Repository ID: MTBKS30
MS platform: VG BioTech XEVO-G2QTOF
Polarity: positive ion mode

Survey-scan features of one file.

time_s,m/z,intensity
418,158.964,4.3e2
418,113.017,2.7e2
418,182.983,1.3e2
418,91.501,1.2e2
419,149.131,1.3e2
419,158.155,3.6e2
419,158.002,3.9e2
419,195.997,1.3e2
419,184.984,2.8e2
420,163.038,4.4e2
420,111.521,3.1e2
420,112.518,2.8e2
420,167.141,1.9e2
420,223.983,1.6e2
420,113.060,1.3e2
420,167.144,1.9e2
420,130.007,3.3e2
420,149.931,2.8e2
420,190.960,1.4e2
420,223.059,2.8e2
421,183.136,2.3e2
421,279.098,3.0e2
421,184.986,4.1e2
421,293.207,2.0e2
421,165.129,1.3e2
421,156.993,2.8e2
421,183.141,1.6e2
421,91.505,1.4e2
422,169.978,2.5e2
422,139.991,2.2e2
422,147.932,2.0e2
422,129.018,1.3e2
422,279.092,3.1e2
422,449.108,2.6e2
422,110.021,2.5e2
422,128.951,2.4e2
422,223.065,3.3e2
422,128.956,1.7e2
422,185.152,1.5e2
423,293.215,1.5e2
